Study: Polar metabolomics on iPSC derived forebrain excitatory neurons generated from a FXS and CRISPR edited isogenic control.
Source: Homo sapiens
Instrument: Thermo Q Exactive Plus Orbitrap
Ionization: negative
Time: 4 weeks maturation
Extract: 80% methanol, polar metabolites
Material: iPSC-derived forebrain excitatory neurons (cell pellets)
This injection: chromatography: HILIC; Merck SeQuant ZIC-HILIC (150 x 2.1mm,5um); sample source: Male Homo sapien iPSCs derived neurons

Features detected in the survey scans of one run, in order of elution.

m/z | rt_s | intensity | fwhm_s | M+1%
226.073 | 821 | 8.2e4 | 4 | -
224.094 | 821 | 8.1e4 | 3 | -
170.046 | 821 | 7.6e4 | 20 | -
212.057 | 821 | 7.4e4 | 10 | -
215.093 | 821 | 7.0e4 | 10 | -
253.084 | 821 | 6.7e4 | 5 | -
186.067 | 821 | 6.4e4 | 6 | -
149.054 | 821 | 6.4e4 | 16 | -
219.088 | 821 | 6.1e4 | 6 | -
267.100 | 821 | 6.1e4 | 3 | -
147.055 | 821 | 5.9e4 | 10 | -
188.093 | 821 | 5.9e4 | 22 | -
119.035 | 821 | 5.8e4 | 9 | -
223.073 | 821 | 5.7e4 | 8 | -
158.054 | 821 | 5.7e4 | 9 | -
172.070 | 821 | 5.7e4 | 10 | -
246.100 | 821 | 5.5e4 | 5 | -
222.078 | 821 | 5.5e4 | 4 | -
218.104 | 821 | 5.4e4 | 7 | -
189.041 | 821 | 5.4e4 | 13 | -
215.068 | 821 | 5.4e4 | 13 | -
94.040 | 821 | 5.3e4 | 17 | -
271.095 | 821 | 5.3e4 | 3 | -
207.088 | 821 | 5.2e4 | 22 | -
257.116 | 821 | 5.1e4 | 3 | -
239.068 | 821 | 4.9e4 | 3 | -
220.084 | 821 | 4.8e4 | 7 | -
146.046 | 821 | 4.8e4 | 13 | -
254.105 | 821 | 4.8e4 | 4 | -
160.070 | 821 | 4.7e4 | 9 | -
123.030 | 821 | 4.7e4 | 10 | -
144.019 | 821 | 4.7e4 | 20 | -
152.001 | 821 | 4.3e4 | 9 | -
264.100 | 821 | 4.3e4 | 4 | -
282.111 | 821 | 4.2e4 | 4 | -
227.105 | 821 | 4.1e4 | 4 | -
242.068 | 821 | 4.1e4 | 4 | -
108.032 | 821 | 4.1e4 | 10 | -
141.066 | 821 | 3.9e4 | 23 | -
187.098 | 821 | 3.9e4 | 12 | -
